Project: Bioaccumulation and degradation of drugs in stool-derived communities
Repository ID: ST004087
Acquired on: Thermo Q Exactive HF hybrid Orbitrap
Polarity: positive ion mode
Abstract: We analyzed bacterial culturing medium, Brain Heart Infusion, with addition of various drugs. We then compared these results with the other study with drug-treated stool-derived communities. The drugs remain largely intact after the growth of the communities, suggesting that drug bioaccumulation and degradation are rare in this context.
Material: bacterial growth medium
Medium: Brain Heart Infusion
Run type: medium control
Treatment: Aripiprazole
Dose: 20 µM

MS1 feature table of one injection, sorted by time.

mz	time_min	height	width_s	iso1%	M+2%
201.1023	1.40	2.1e6	8	-	-
190.1074	1.40	1.7e6	8	12	-
322.0485	1.40	1.4e6	6	11	-
197.0922	1.40	1.1e6	7	-	-
249.0845	1.40	1.1e6	4	-	-
125.1075	1.40	9.8e5	7	-	-
169.1336	1.40	9.5e5	7	-	-
115.0868	1.40	8.4e5	5	-	-
251.1027	1.40	8.2e5	7	-	-
288.1959	1.40	7.0e5	7	-	-
184.0969	1.40	6.3e5	10	-	-
255.1339	1.40	4.4e5	13	-	-
286.1762	1.40	4.2e5	12	-	-
223.1078	1.40	3.5e5	14	-	-
172.0969	1.40	7.2e5	16	-	-
507.1177	1.41	5.8e5	4	33	-
250.0588	1.42	6.2e5	7	-	-
449.2372	1.42	9.4e5	7	25	-
492.1178	1.42	9.1e5	5	26	-
136.0951	1.42	7.2e5	7	-	-
273.1597	1.44	4.9e5	16	-	-
253.1911	1.44	4.9e5	13	-	-
143.0816	1.44	3.9e5	9	-	-
436.2249	1.44	3.7e5	9	-	-
445.1808	1.44	3.4e5	6	-	-
215.1025	1.44	1.5e6	15	-	-
193.1336	1.44	1.0e6	11	-	-
150.0914	1.44	8.0e5	15	-	-
142.0975	1.44	7.8e5	8	-	-
232.1190	1.44	4.0e5	20	-	-
254.1023	1.44	4.0e5	6	-	-
244.1181	1.44	3.5e5	11	-	-
127.0614	1.45	7.3e5	3	-	-
390.2023	1.45	4.2e5	9	-	-
469.2294	1.45	3.5e5	7	-	-
195.0765	1.46	4.5e6	8	11	-
125.0711	1.46	4.3e6	30	-	-
316.1292	1.46	1.7e6	5	18	-
435.2215	1.46	1.4e6	9	-	-
246.1125	1.46	1.2e6	10	18	-
186.0761	1.46	6.4e5	13	-	-
414.2430	1.46	4.6e5	10	-	-
231.0451	1.46	4.0e5	9	-	-
128.0456	1.46	3.5e5	7	-	-
299.0325	1.46	3.6e5	10	-	-
213.1003	1.47	7.6e5	7	19	-
413.2396	1.49	1.8e6	13	-	-
110.0351	1.49	8.7e5	7	-	-
218.1024	1.49	4.5e6	5	10	-
128.0820	1.49	2.9e6	7	7	-
60.0449	1.49	2.8e6	5	-	-
206.0458	1.49	1.8e6	8	-	-
200.0918	1.49	1.3e6	13	10	-
248.1026	1.49	1.2e6	8	14	-
312.0277	1.49	1.0e6	7	-	-
430.2667	1.49	6.8e5	11	30	-
307.1501	1.49	6.2e5	10	-	-
263.1504	1.49	5.5e5	18	-	-
240.0840	1.49	5.4e5	4	-	-
395.1596	1.50	7.5e5	3	-	-
222.0873	1.50	4.8e5	10	-	-
417.1414	1.50	4.0e5	4	-	-
111.0555	1.51	1.8e6	12	-	-
454.2300	1.51	4.4e5	4	-	-
225.1598	1.51	1.3e6	11	-	-
476.2118	1.51	3.5e5	6	-	-
104.1073	1.52	3.6e6	5	-	-
222.0198	1.52	8.8e5	8	-	-
312.1343	1.53	2.1e6	7	13	-
202.1802	1.53	4.1e5	18	-	-
127.0391	1.54	1.1e6	9	-	-
181.0608	1.54	1.0e6	7	-	-
198.0874	1.54	7.3e5	7	-	-
218.0847	1.55	7.8e5	9	-	-
572.3080	1.55	7.5e5	6	-	-
158.1540	1.55	5.1e5	59	-	-
183.0765	1.55	4.9e5	8	-	-
104.1073	1.55	4.6e6	3	5	-
154.0863	1.55	3.3e6	8	11	-
191.0486	1.55	3.0e6	6	-	-
290.1534	1.55	2.5e6	7	14	-
118.1229	1.55	2.1e6	6	7	-
90.0554	1.55	2.0e6	10	-	-
181.0972	1.55	1.8e6	7	11	-
178.0975	1.55	1.5e6	7	-	-
229.1224	1.55	1.5e6	6	-	-
142.1227	1.55	1.2e6	11	-	-
239.1755	1.55	8.2e5	11	-	-
207.1241	1.55	6.9e5	41	-	-
287.1636	1.55	6.3e5	5	-	-
271.1767	1.55	4.5e5	5	-	-
61.2732	1.55	4.2e5	7	-	-
228.1959	1.55	4.1e5	19	-	-
105.0701	1.56	4.1e6	1	-	-
130.0864	1.56	4.0e6	9	7	-
426.1906	1.56	8.5e5	5	17	-
433.1754	1.56	3.9e5	5	-	-
428.1523	1.56	3.8e5	4	-	-
267.0775	1.57	9.7e5	9	-	-
558.2927	1.57	4.4e5	5	-	-
174.0762	1.57	3.6e5	6	-	-
230.0483	1.57	1.4e6	5	-	-
94.0655	1.58	4.7e6	5	-	-
60.0450	1.58	3.2e6	6	-	-
121.0762	1.58	1.9e6	5	11	-
145.0761	1.58	1.6e6	5	-	-
248.1127	1.58	6.3e5	10	-	-
134.0965	1.58	4.8e5	6	-	-
305.1531	1.58	4.7e5	3	-	-
267.1453	1.59	3.3e6	7	11	-
130.1228	1.59	1.2e6	6	-	-
332.2003	1.59	1.2e6	5	-	-
366.1849	1.59	1.0e6	3	22	-
71.0861	1.59	5.0e5	5	-	-
273.1236	1.59	4.8e5	6	-	-
151.1231	1.59	3.6e5	9	-	-
118.0654	1.59	2.0e6	48	-	-
154.0975	1.59	1.9e6	5	8	-
225.1234	1.59	1.0e6	7	-	-
204.0867	1.59	5.2e5	9	-	-
224.9957	1.59	4.5e5	7	-	-
196.0970	1.59	3.5e5	7	-	-
269.1609	1.59	3.4e5	5	-	-
235.1078	1.59	3.4e5	7	-	-
319.1185	1.60	2.6e6	3	17	-
237.1598	1.60	1.4e6	9	16	-
98.0968	1.60	1.4e6	6	-	-
101.1077	1.60	1.1e6	6	-	-
138.0914	1.60	9.3e5	7	-	-
422.1398	1.60	8.7e5	3	-	-
228.1343	1.60	6.7e5	7	-	-
424.1365	1.60	5.1e5	4	-	-
215.9956	1.60	4.8e5	5	-	-
316.1497	1.60	4.5e5	8	-	-
256.1181	1.60	3.7e5	9	-	-
202.1439	1.60	3.5e5	10	-	-
380.1500	1.61	1.5e6	3	-	-
144.1020	1.61	8.9e5	10	-	-
257.1284	1.61	8.2e5	7	-	-
361.1734	1.61	5.3e5	3	-	-
345.2134	1.61	4.6e5	6	-	-
350.1693	1.61	3.8e5	17	-	-
185.0921	1.62	5.9e5	9	-	-
192.1496	1.62	4.1e5	5	-	-
645.3219	1.62	3.8e5	6	-	-
211.1078	1.62	2.3e6	4	8	-
84.0812	1.62	2.1e6	16	-	-
570.3137	1.62	1.3e6	4	30	-
209.1285	1.62	1.0e6	9	-	-
417.0955	1.62	7.9e5	4	-	-
259.1441	1.62	7.8e5	11	-	-
373.2447	1.62	6.6e5	7	-	-
138.1027	1.62	3.5e5	7	-	-
148.0969	1.63	3.5e6	8	8	-
141.1023	1.63	2.7e6	6	-	-
623.3404	1.63	1.0e6	5	33	-
288.1918	1.63	8.4e5	5	-	-
119.0353	1.63	8.3e5	2	-	-
195.1229	1.63	4.1e5	35	-	-
250.1287	1.63	4.1e5	8	-	-
383.1675	1.63	3.4e5	4	-	-
463.2414	1.64	2.1e6	4	19	-
271.1659	1.64	8.4e5	15	-	-
88.0761	1.64	5.7e5	24	-	-
236.1646	1.64	5.1e5	5	-	-
379.1066	1.64	4.6e5	5	-	-
374.2287	1.64	3.8e5	10	-	-
195.1493	1.64	1.5e6	8	14	-
284.1606	1.64	8.8e5	7	-	-
374.1746	1.64	7.6e5	5	-	-
60.7828	1.64	6.0e5	5	-	-
230.1400	1.64	6.0e5	14	-	-
275.1602	1.64	6.0e5	9	-	-
287.0696	1.64	5.7e5	4	-	-
136.5074	1.64	5.5e5	4	-	-
457.2659	1.64	5.0e5	9	-	-
135.6185	1.64	4.9e5	3	-	-
432.1078	1.64	3.6e5	3	-	-
244.1310	1.64	3.4e5	5	-	-
140.0819	1.65	2.5e6	5	-	-
195.1130	1.65	2.2e6	4	13	-
338.0798	1.65	1.4e6	6	-	-
507.2430	1.65	1.3e6	4	26	-
315.1452	1.65	1.3e6	6	-	-
232.1446	1.65	1.1e6	6	16	-
277.0132	1.65	1.1e6	4	-	-
428.2144	1.65	1.0e6	4	-	-
155.1179	1.65	8.7e5	7	-	-
343.0589	1.65	7.8e5	7	-	-
364.2231	1.65	7.5e5	3	-	-
360.2130	1.65	7.5e5	7	-	-
384.0855	1.65	6.2e5	6	-	-
188.1646	1.65	6.0e5	8	-	-
539.1801	1.65	5.8e5	5	-	-
265.1176	1.65	5.7e5	8	-	-
538.3238	1.65	5.3e5	3	-	-
341.1568	1.65	4.4e5	4	-	-
60.7838	1.65	4.4e5	5	-	-
315.1705	1.65	3.7e5	5	-	-
222.1126	1.66	4.5e6	6	-	-
165.1023	1.66	1.6e6	8	10	-
199.1886	1.66	1.1e6	65	-	-
212.1282	1.66	1.1e6	10	-	-
119.0354	1.66	9.4e5	6	-	-
235.9866	1.66	8.0e5	4	-	-
376.1869	1.66	6.9e5	6	-	-
439.2553	1.66	5.8e5	9	-	-
116.1072	1.66	5.7e5	8	-	-
379.1535	1.66	4.3e5	2	-	-
352.1731	1.66	3.9e5	5	-	-
115.0869	1.66	8.0e5	5	-	-
117.0661	1.66	4.8e5	6	-	-
354.1346	1.67	3.3e6	4	16	-
227.1502	1.67	1.1e6	6	-	-
340.1693	1.67	9.1e5	3	19	-
136.0509	1.67	7.8e5	3	-	-
285.1438	1.67	6.5e5	6	-	-
158.0926	1.67	6.3e5	4	-	-
281.0333	1.67	5.5e5	4	-	-
293.1472	1.67	3.7e5	2	-	-
179.1179	1.68	1.1e6	8	-	-
113.1076	1.68	9.5e5	7	-	-
136.0736	1.68	6.5e5	2	-	-
223.1159	1.68	6.4e5	6	-	-
536.3083	1.68	5.0e5	4	-	-
99.0556	1.68	4.3e5	5	-	-
148.0870	1.68	3.9e5	10	-	-
97.0764	1.68	3.3e6	5	7	-
111.0556	1.68	3.3e6	13	8	-
118.0653	1.68	2.5e6	20	10	-
229.1183	1.68	2.4e6	7	-	-
379.1727	1.68	2.1e6	2	19	-
258.1350	1.68	2.1e6	2	-	-
169.0609	1.68	2.0e6	4	-	-
345.0017	1.68	1.3e6	4	-	-
264.1378	1.68	1.3e6	4	-	-
217.1184	1.68	1.2e6	10	-	-
211.1442	1.68	1.1e6	11	-	-
195.1686	1.68	9.9e5	5	-	-
171.1128	1.68	9.7e5	6	-	-
241.0619	1.68	9.7e5	3	-	-
253.1550	1.68	5.6e5	6	-	-
541.1230	1.68	5.5e5	3	-	-
302.1712	1.68	5.5e5	13	-	-
211.0901	1.68	5.1e5	3	-	-
103.0546	1.68	5.1e5	7	-	-
194.0812	1.68	4.3e5	6	-	-
147.1129	1.68	4.1e5	5	-	-
69.0453	1.68	4.0e5	6	-	-
168.0655	1.68	3.9e5	6	-	-
186.0874	1.69	4.7e6	4	7	-
159.0278	1.69	4.1e6	3	7	-
155.0816	1.69	3.3e6	5	-	-
113.0348	1.69	2.2e6	4	-	-
295.0665	1.69	1.1e6	3	-	-
175.0018	1.69	1.1e6	3	-	-
245.0770	1.69	9.6e5	4	-	-
415.1977	1.69	7.5e5	2	-	-
267.1704	1.69	7.4e5	6	-	-
340.0230	1.69	6.3e5	3	-	-
377.1006	1.69	5.6e5	2	-	-
355.1184	1.69	4.8e5	2	-	-
286.0120	1.69	4.2e5	4	-	-
221.1285	1.69	4.1e5	6	-	-
381.0493	1.69	4.1e5	2	-	-
484.0760	1.69	3.4e5	2	-	-
139.9634	1.69	3.3e5	13	-	-
273.0845	1.70	3.7e6	3	10	-
192.1596	1.70	1.7e6	5	-	-
236.9707	1.70	1.2e6	3	-	-
170.0925	1.70	8.5e5	4	-	-
189.1136	1.70	5.5e5	5	-	-
216.1019	1.70	5.2e5	4	-	-
134.0714	1.70	4.1e5	4	-	-
182.1037	1.70	2.0e6	3	-	-
128.0820	1.70	1.3e6	4	-	-
260.1857	1.70	3.8e5	4	-	-
192.1019	1.70	3.6e5	5	-	-
102.1029	1.71	2.9e6	4	-	-
278.1136	1.71	2.6e6	5	16	-
138.0430	1.71	2.6e6	4	-	-
486.1767	1.71	1.2e6	2	-	-
277.9971	1.71	7.5e5	3	-	-
259.0790	1.71	6.6e5	3	-	-
133.0609	1.71	6.3e5	3	-	-
257.1497	1.71	5.6e5	7	-	-
120.0558	1.72	2.6e6	4	-	-
118.1229	1.72	2.3e6	5	-	-
144.0808	1.72	2.2e6	3	-	-
213.1235	1.72	1.8e6	10	-	-
282.1546	1.72	1.2e6	3	-	-
458.0620	1.72	9.8e5	3	-	-
237.0968	1.72	8.6e5	2	-	-
302.1139	1.72	8.1e5	3	-	-
163.0602	1.72	7.6e5	3	-	-
161.1075	1.72	7.2e5	3	-	-
175.1190	1.72	6.2e5	6	-	-
566.0927	1.72	5.4e5	3	-	-
210.1350	1.72	5.3e5	3	-	-
95.0495	1.72	4.8e5	4	-	-
101.0343	1.72	3.5e5	2	-	-
146.0713	1.72	3.2e6	4	8	-
254.1235	1.72	2.4e6	3	-	-
100.1124	1.72	2.1e6	5	-	-
284.1395	1.72	2.0e6	6	-	-
229.0973	1.72	1.1e6	6	-	-
213.1347	1.72	5.8e5	2	-	-
152.0707	1.72	5.6e5	4	-	-
346.1873	1.72	4.8e5	5	-	-
146.0924	1.72	4.6e5	3	-	-
130.0501	1.72	4.5e5	5	-	-
243.1165	1.72	4.2e5	2	-	-
446.1400	1.72	3.5e5	2	-	-
67.0264	1.73	3.9e6	4	-	-
128.1072	1.73	2.9e6	5	13	-
136.0757	1.73	1.4e6	3	-	-
163.0866	1.73	9.1e5	3	-	-
67.2761	1.73	6.6e5	4	-	-
185.1286	1.73	5.9e5	5	-	-
242.1177	1.73	5.2e5	2	-	-
87.0921	1.73	5.0e5	4	-	-
301.1546	1.73	4.9e5	8	-	-
165.0791	1.73	3.7e5	4	-	-
178.0728	1.73	3.7e5	4	-	-
230.1288	1.73	3.7e5	3	-	-
219.0855	1.73	3.5e5	3	-	-
109.0226	1.73	3.4e5	3	-	-
350.1556	1.74	1.1e6	2	-	-
313.1619	1.74	1.1e6	3	-	-
467.1999	1.74	1.0e6	4	-	-
319.1620	1.74	8.5e5	3	-	-
382.1668	1.74	8.2e5	3	-	-
274.2742	1.74	7.4e5	8	-	-
193.0644	1.74	4.2e5	3	-	-
110.0203	1.74	4.1e6	19	-	-
213.0869	1.74	1.3e6	4	-	-
103.1315	1.74	1.0e6	19	-	-
296.0329	1.74	8.4e5	5	-	-
245.1285	1.74	7.7e5	5	-	-
89.0601	1.74	5.1e5	38	-	-
145.0608	1.74	4.8e5	3	-	-
363.0501	1.75	2.1e6	5	-	-
522.1032	1.75	2.1e6	4	24	-
160.1081	1.75	2.1e6	4	-	-
113.7250	1.75	1.4e6	2	-	-
144.1132	1.75	7.4e5	6	-	-
251.1757	1.75	7.3e5	4	-	-
381.1631	1.75	4.6e6	4	-	-
83.0608	1.75	4.6e6	6	-	-
116.1436	1.75	2.4e6	16	-	-
368.0290	1.75	2.3e6	6	-	-
201.0871	1.75	1.3e6	3	-	-
222.0850	1.75	4.3e5	5	-	-
113.7259	1.76	2.1e6	2	-	-
589.1201	1.76	1.1e6	5	-	-
635.1610	1.76	7.7e5	3	-	-
266.8784	1.76	6.6e5	4	-	-
172.1194	1.77	4.1e6	4	-	-
230.1442	1.77	3.7e6	3	-	-
98.5124	1.77	3.1e6	15	-	-
435.0825	1.77	2.5e6	2	-	-
195.1607	1.77	1.2e6	3	-	-
440.1090	1.77	1.0e6	2	-	-
327.0500	1.77	9.8e5	2	-	-
269.1862	1.77	7.2e5	5	-	-
89.5073	1.77	5.9e5	3	-	-
309.2287	1.77	5.7e5	2	-	-
215.0932	1.77	4.1e6	49	-	-
104.1260	1.77	3.0e6	1	-	-
216.0856	1.77	2.1e6	44	-	-
136.0482	1.77	1.2e6	4	-	-
186.1238	1.77	1.1e6	4	-	-
127.0868	1.77	1.0e6	5	-	-
255.0176	1.77	9.3e5	4	-	-
114.0742	1.78	3.7e6	2	-	-
114.0455	1.78	2.9e6	3	-	-
116.0668	1.78	6.8e5	4	-	-
104.0865	1.79	4.1e6	2	-	-
261.1448	1.79	1.0e6	5	-	-
106.0689	1.79	2.6e6	3	-	-
158.0271	1.79	1.2e6	35	-	-
103.8090	1.79	6.4e5	2	-	-
89.0424	1.80	3.6e6	3	-	-
292.1291	1.80	1.3e6	2	-	-
164.0567	1.81	6.6e5	2	-	-
170.1289	1.81	6.3e5	4	-	-
207.2068	1.81	3.5e6	2	-	-
103.8100	1.81	3.2e6	3	-	-
312.1917	1.81	2.5e6	3	22	-
102.0917	1.82	2.6e6	6	-	-
104.4054	1.83	3.4e6	5	-	-
141.0006	1.83	8.8e5	37	-	-
247.1191	1.83	8.4e5	2	-	-
328.9156	1.83	7.7e5	6	-	-
273.1447	1.83	7.1e5	3	-	-
188.1282	1.83	4.5e6	6	10	-
81.0339	1.83	3.5e6	3	-	-
104.4074	1.83	2.0e6	2	-	-
60.0814	1.83	2.0e6	4	-	-
112.0871	1.83	1.3e6	2	-	-
